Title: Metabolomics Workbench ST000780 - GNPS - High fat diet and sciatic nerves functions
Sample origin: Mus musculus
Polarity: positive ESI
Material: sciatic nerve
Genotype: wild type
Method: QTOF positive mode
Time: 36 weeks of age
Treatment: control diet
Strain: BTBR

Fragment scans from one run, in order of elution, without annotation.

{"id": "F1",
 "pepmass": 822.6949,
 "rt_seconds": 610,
 "ms2": [[522.460, 29.6], [523.464, 31.7], [524.474, 12.1], [547.472, 21.9], [548.475, 68.2], [549.479, 91.7], [550.489, 96.8], [551.492, 100.0], [576.506, 33.2], [577.509, 44.3]]}

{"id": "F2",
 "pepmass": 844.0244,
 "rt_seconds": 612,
 "ms2": [[125.000, 3.4], [184.073, 100.0], [573.485, 24.2], [575.508, 12.1], [577.510, 14.6], [659.591, 26.0], [826.680, 4.4]]}

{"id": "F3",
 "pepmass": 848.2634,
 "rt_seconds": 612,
 "ms2": [[547.471, 22.9], [548.474, 45.7], [549.484, 29.0], [550.490, 41.2], [573.487, 19.6], [574.490, 45.9], [575.500, 55.9], [576.504, 100.0], [577.509, 21.9], [602.522, 11.4]]}

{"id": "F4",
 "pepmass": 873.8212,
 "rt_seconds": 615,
 "ms2": [[573.482, 75.3], [574.485, 95.4], [575.496, 81.4], [576.499, 100.0], [578.516, 24.5], [599.498, 45.9], [600.501, 67.7], [601.512, 72.2], [602.515, 94.8], [856.737, 87.5]]}

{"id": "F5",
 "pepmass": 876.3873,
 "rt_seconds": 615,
 "ms2": [[574.488, 33.3], [575.493, 71.3], [576.499, 100.0], [577.507, 90.2], [578.511, 75.7], [601.508, 35.7], [602.514, 62.7], [603.522, 63.8], [604.525, 57.3], [858.748, 27.6]]}

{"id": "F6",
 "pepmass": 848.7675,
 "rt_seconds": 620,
 "ms2": [[265.253, 7.2], [547.470, 6.4], [549.482, 95.1], [551.504, 8.4], [575.497, 100.0], [577.512, 81.8], [603.530, 43.8], [831.738, 19.1], [846.045, 6.5], [848.761, 45.2]]}

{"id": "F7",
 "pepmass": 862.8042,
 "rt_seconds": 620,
 "ms2": [[562.490, 75.1], [563.495, 93.3], [564.505, 60.9], [565.508, 61.1], [575.497, 46.4], [576.505, 80.9], [577.509, 100.0], [589.511, 62.4], [590.520, 64.2], [591.525, 78.1]]}

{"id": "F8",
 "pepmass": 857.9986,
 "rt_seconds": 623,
 "ms2": [[184.077, 4.3], [339.293, 4.5], [575.502, 100.0], [577.508, 9.2], [601.508, 10.4], [601.521, 5.0], [603.532, 60.1], [827.701, 5.0], [827.729, 5.1], [839.752, 9.7]]}

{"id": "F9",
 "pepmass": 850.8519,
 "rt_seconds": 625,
 "ms2": [[549.485, 22.9], [550.489, 61.1], [551.493, 66.9], [552.505, 19.0], [553.509, 19.6], [575.501, 28.0], [576.504, 84.2], [577.507, 100.0], [578.519, 57.1], [579.523, 64.3]]}

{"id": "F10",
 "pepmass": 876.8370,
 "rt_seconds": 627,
 "ms2": [[575.501, 49.2], [576.504, 98.5], [577.507, 100.0], [578.520, 58.1], [579.523, 57.4], [602.520, 65.7], [603.524, 77.2], [604.536, 51.5], [605.539, 58.4], [859.763, 31.5]]}

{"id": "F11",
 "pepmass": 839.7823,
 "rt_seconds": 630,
 "ms2": [[539.494, 8.6], [551.495, 6.4], [552.503, 5.3], [553.505, 5.4], [564.506, 9.2], [565.506, 23.8], [566.513, 17.4], [579.524, 8.8], [580.527, 6.6], [839.775, 100.0]]}

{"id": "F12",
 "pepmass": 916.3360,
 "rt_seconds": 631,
 "ms2": [[59.062, 2.7], [602.524, 1.9], [610.871, 4.9], [611.877, 51.0], [612.883, 46.4], [613.888, 18.3], [614.893, 2.1], [616.538, 2.6], [905.755, 1.7], [916.337, 100.0]]}

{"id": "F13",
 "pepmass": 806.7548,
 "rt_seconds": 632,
 "ms2": [[507.474, 10.9], [509.491, 17.7], [533.487, 14.2], [535.506, 100.0], [547.471, 16.4], [549.481, 4.6], [561.522, 24.5], [563.536, 9.6], [789.727, 12.8], [806.753, 52.1]]}

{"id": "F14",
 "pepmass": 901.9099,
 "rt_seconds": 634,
 "ms2": [[577.516, 6.6], [578.519, 11.9], [600.504, 7.1], [601.514, 72.6], [602.517, 100.0], [603.531, 47.5], [604.533, 69.0], [628.535, 5.9], [866.762, 5.8], [884.773, 38.3]]}

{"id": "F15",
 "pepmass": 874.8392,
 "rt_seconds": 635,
 "ms2": [[575.501, 100.0], [577.517, 45.2], [601.518, 56.5], [603.534, 36.9], [857.751, 12.5]]}

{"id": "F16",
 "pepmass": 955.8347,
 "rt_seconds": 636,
 "ms2": [[184.073, 4.0], [577.516, 5.9], [603.535, 3.5], [606.544, 3.3], [654.555, 2.8], [655.549, 3.0], [656.555, 3.6], [761.588, 11.6], [938.824, 3.9], [955.838, 100.0]]}

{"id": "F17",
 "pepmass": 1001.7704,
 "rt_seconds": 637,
 "ms2": [[143.118, 3.2], [195.036, 83.9], [577.518, 7.2], [603.528, 4.5], [604.537, 3.2], [941.739, 10.0], [941.770, 10.5], [959.778, 6.3], [984.712, 8.2], [1001.766, 100.0]]}

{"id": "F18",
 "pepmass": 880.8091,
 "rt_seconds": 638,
 "ms2": [[577.508, 6.4], [578.519, 12.8], [579.524, 29.2], [580.526, 35.7], [581.528, 21.8], [604.536, 5.4], [605.537, 16.5], [606.542, 20.4], [607.545, 15.4], [880.809, 100.0]]}

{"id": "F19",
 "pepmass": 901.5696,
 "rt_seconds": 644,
 "ms2": [[184.073, 9.6], [601.517, 55.6], [602.521, 100.0], [603.533, 33.8], [604.535, 47.1], [884.772, 15.5]]}

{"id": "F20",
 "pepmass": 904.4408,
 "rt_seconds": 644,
 "ms2": [[601.518, 4.1], [602.522, 10.3], [603.532, 60.1], [604.535, 100.0], [605.539, 49.4], [606.552, 9.3], [607.555, 4.4], [886.792, 4.8], [887.796, 5.6]]}

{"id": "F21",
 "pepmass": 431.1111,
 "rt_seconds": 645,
 "ms2": [[116.968, 16.5], [134.978, 3.2], [195.036, 73.0], [237.083, 100.0], [431.110, 6.8]]}

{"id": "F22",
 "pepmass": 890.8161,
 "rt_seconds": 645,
 "ms2": [[575.501, 21.3], [577.514, 52.7], [589.516, 22.8], [591.529, 100.0], [603.529, 68.8], [605.546, 18.9], [617.545, 57.0], [619.563, 17.5], [873.787, 12.7], [890.808, 57.2]]}

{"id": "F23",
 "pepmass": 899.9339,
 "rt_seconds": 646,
 "ms2": [[577.518, 32.3], [591.531, 38.9], [599.502, 34.6], [600.502, 63.7], [601.514, 42.6], [602.520, 100.0], [603.530, 45.6], [617.546, 47.7], [619.563, 14.6], [882.757, 37.9]]}

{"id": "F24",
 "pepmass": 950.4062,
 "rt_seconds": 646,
 "ms2": [[592.540, 5.0], [605.527, 4.8], [612.900, 8.4], [613.891, 31.4], [644.940, 6.6], [645.949, 56.7], [646.931, 3.9], [650.611, 3.4], [932.831, 5.2], [950.399, 100.0]]}

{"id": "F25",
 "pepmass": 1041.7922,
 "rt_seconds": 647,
 "ms2": [[116.968, 3.0], [195.036, 71.0], [847.682, 4.9], [883.768, 22.2], [959.799, 5.3], [1041.791, 100.0]]}

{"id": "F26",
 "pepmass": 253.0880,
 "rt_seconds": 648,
 "ms2": [[59.063, 42.7], [116.969, 72.7], [134.979, 6.3], [195.037, 100.0], [253.088, 10.1]]}

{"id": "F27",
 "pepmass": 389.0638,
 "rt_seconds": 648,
 "ms2": [[116.969, 29.2], [134.979, 4.4], [195.037, 100.0], [371.055, 17.2], [389.064, 5.5]]}

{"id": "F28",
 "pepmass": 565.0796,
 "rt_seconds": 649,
 "ms2": [[116.968, 3.4], [195.037, 25.6], [268.951, 3.4], [310.997, 5.1], [329.009, 13.6], [353.043, 3.4], [371.056, 100.0], [565.085, 8.4]]}

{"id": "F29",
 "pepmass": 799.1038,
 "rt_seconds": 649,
 "ms2": [[217.018, 56.7], [411.047, 100.0], [587.067, 5.6], [605.075, 30.7], [799.106, 16.6]]}

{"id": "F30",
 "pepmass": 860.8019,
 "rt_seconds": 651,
 "ms2": [[561.522, 70.1], [563.537, 91.5], [575.500, 16.1], [579.533, 7.0], [587.537, 28.6], [589.552, 30.1], [601.519, 16.6], [603.533, 8.5], [843.776, 23.8], [860.800, 100.0]]}

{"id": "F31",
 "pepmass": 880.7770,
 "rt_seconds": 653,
 "ms2": [[577.517, 26.7], [578.520, 78.9], [579.525, 100.0], [580.536, 65.8], [581.538, 68.3], [605.548, 22.2], [606.552, 78.3], [607.554, 91.7], [863.791, 4.3]]}

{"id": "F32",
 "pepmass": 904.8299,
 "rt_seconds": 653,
 "ms2": [[575.502, 13.8], [577.515, 39.9], [603.529, 95.5], [605.544, 100.0], [607.159, 9.9], [607.554, 17.7], [631.561, 42.2], [633.580, 9.1], [887.801, 21.1], [904.823, 57.5]]}

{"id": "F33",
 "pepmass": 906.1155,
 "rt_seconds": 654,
 "ms2": [[577.517, 14.7], [578.520, 24.8], [603.530, 59.2], [604.533, 83.8], [605.544, 79.1], [606.548, 100.0], [608.564, 10.4], [631.563, 13.3], [632.567, 29.2], [888.805, 14.1]]}

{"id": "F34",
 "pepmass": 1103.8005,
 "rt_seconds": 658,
 "ms2": [[217.017, 3.4], [253.089, 4.7], [717.562, 3.4], [832.733, 3.1], [909.783, 100.0], [1103.811, 40.3]]}

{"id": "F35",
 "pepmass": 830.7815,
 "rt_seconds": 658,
 "ms2": [[184.072, 2.1], [531.513, 4.8], [533.529, 60.2], [557.526, 3.7], [559.540, 46.9], [613.565, 4.2], [630.597, 2.8], [689.642, 8.8], [813.761, 9.7], [830.792, 100.0]]}

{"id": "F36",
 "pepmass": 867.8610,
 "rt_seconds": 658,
 "ms2": [[253.253, 3.7], [578.680, 3.4], [579.530, 75.4], [580.534, 100.0], [582.113, 4.9], [865.033, 3.5]]}

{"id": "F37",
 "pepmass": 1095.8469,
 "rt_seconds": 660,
 "ms2": [[116.968, 2.9], [195.036, 67.9], [237.084, 4.3], [901.740, 11.6], [1095.846, 100.0]]}

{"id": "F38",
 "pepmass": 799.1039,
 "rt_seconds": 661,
 "ms2": [[217.018, 59.7], [393.034, 3.1], [411.046, 100.0], [587.056, 4.5], [605.073, 33.2], [799.100, 18.2]]}

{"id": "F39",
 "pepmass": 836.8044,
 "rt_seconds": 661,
 "ms2": [[537.521, 65.4], [549.485, 3.7], [551.500, 5.5], [563.536, 100.0], [565.551, 12.9], [577.515, 18.0], [591.566, 5.9], [819.775, 16.2], [836.798, 46.2]]}

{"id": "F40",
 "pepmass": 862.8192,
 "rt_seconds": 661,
 "ms2": [[561.522, 3.0], [563.537, 100.0], [565.553, 16.6], [575.502, 5.6], [577.517, 10.8], [589.553, 44.3], [591.567, 20.0], [603.531, 10.8], [845.791, 15.9], [862.813, 49.0]]}

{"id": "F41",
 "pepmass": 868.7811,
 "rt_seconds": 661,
 "ms2": [[579.532, 28.5], [580.536, 91.6], [581.538, 100.0]]}

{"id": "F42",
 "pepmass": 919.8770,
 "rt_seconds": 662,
 "ms2": [[603.532, 27.2], [604.535, 51.6], [605.548, 9.1], [606.549, 17.0], [617.549, 10.0], [618.552, 19.0], [619.564, 51.3], [620.567, 100.0], [646.580, 6.8], [902.819, 5.3]]}

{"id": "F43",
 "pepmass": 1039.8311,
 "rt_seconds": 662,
 "ms2": [[116.967, 6.4], [184.075, 8.4], [195.036, 78.0], [844.655, 9.7], [844.693, 9.9], [845.673, 94.5], [881.779, 6.6], [911.768, 6.3], [986.803, 12.2], [1039.826, 100.0]]}

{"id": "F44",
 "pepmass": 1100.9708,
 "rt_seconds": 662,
 "ms2": [[547.469, 8.1], [549.484, 7.4], [573.487, 9.7], [575.502, 14.6], [577.517, 9.6], [801.688, 8.2], [827.706, 20.1], [829.722, 12.5], [906.755, 6.4], [1100.971, 100.0]]}

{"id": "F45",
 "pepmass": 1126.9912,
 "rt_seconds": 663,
 "ms2": [[237.084, 5.3], [573.485, 13.2], [575.498, 14.4], [601.516, 6.0], [603.531, 5.3], [827.707, 15.5], [829.729, 6.4], [853.721, 16.4], [855.737, 20.0], [1126.986, 100.0]]}

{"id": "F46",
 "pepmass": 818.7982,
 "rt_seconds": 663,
 "ms2": [[184.074, 11.0], [519.513, 16.4], [521.530, 24.8], [545.529, 10.0], [547.470, 79.2], [547.543, 89.2], [573.485, 8.4], [573.558, 11.2], [760.583, 32.5], [818.791, 100.0]]}

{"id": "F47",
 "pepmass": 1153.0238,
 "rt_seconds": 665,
 "ms2": [[237.083, 22.9], [573.484, 22.8], [599.499, 29.5], [601.513, 38.0], [853.721, 100.0], [855.734, 36.7], [879.737, 47.3], [881.753, 57.4], [985.748, 22.6], [1057.754, 22.5]]}

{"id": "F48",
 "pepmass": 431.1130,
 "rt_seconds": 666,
 "ms2": [[116.968, 17.9], [134.978, 3.1], [195.035, 72.1], [237.083, 100.0], [431.112, 9.5]]}

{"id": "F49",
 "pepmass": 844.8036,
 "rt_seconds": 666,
 "ms2": [[184.073, 89.8], [545.528, 10.1], [547.471, 34.9], [547.542, 78.4], [573.484, 83.6], [573.558, 36.9], [659.590, 15.7], [827.705, 8.5], [827.776, 8.0], [844.800, 100.0]]}

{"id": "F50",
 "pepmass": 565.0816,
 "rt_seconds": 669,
 "ms2": [[116.968, 4.3], [195.035, 32.0], [268.948, 3.0], [310.995, 6.7], [329.007, 13.4], [353.043, 3.4], [371.053, 100.0], [565.080, 9.8]]}

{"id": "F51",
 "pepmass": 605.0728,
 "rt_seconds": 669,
 "ms2": [[217.018, 100.0], [411.044, 89.7], [605.073, 10.1]]}

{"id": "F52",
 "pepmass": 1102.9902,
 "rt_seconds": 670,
 "ms2": [[549.483, 15.6], [551.500, 5.9], [573.488, 7.0], [575.502, 20.5], [577.517, 16.4], [803.710, 9.0], [829.723, 23.0], [831.731, 6.2], [1085.956, 5.9], [1102.989, 100.0]]}

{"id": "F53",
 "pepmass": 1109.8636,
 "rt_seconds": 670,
 "ms2": [[116.968, 4.9], [195.036, 100.0], [253.088, 7.6], [575.506, 4.7], [873.697, 6.9], [873.724, 7.9], [915.807, 3.2], [951.843, 5.8], [1109.848, 68.9]]}

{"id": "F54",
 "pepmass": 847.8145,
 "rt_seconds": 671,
 "ms2": [[547.470, 23.6], [548.472, 43.2], [549.485, 14.1], [550.490, 21.7], [573.484, 11.1], [574.491, 25.8], [575.500, 47.3], [576.504, 100.0], [602.516, 7.8], [830.729, 9.6]]}

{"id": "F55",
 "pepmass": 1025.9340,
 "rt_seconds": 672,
 "ms2": [[59.063, 8.1], [116.966, 3.8], [195.037, 100.0], [655.567, 3.3], [831.664, 8.3], [940.824, 3.9], [989.837, 11.0]]}

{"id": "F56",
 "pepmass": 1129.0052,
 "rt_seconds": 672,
 "ms2": [[573.483, 9.2], [575.500, 22.3], [577.514, 12.4], [601.517, 7.0], [603.534, 7.0], [829.722, 16.4], [855.739, 26.9], [857.756, 8.2], [1111.979, 6.2], [1129.008, 100.0]]}

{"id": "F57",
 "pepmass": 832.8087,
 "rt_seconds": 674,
 "ms2": [[533.526, 33.5], [535.543, 49.4], [559.543, 33.0], [561.557, 38.0], [815.779, 3.7], [832.808, 100.0]]}

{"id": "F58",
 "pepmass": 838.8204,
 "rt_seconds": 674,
 "ms2": [[537.523, 16.4], [551.503, 9.1], [565.553, 100.0], [579.532, 4.7], [593.583, 13.9], [821.797, 12.2]]}

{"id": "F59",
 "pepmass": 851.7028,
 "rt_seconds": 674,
 "ms2": [[549.483, 4.4], [550.485, 5.7], [551.500, 24.5], [552.505, 44.6], [577.516, 46.0], [578.520, 100.0], [579.524, 5.3], [580.532, 4.6], [816.664, 3.1]]}

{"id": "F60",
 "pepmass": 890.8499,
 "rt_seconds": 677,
 "ms2": [[563.536, 4.2], [575.501, 17.2], [589.548, 6.2], [591.566, 100.0], [593.583, 48.8], [603.532, 13.2], [617.583, 45.6], [619.599, 52.2], [645.617, 3.5], [873.824, 20.0]]}
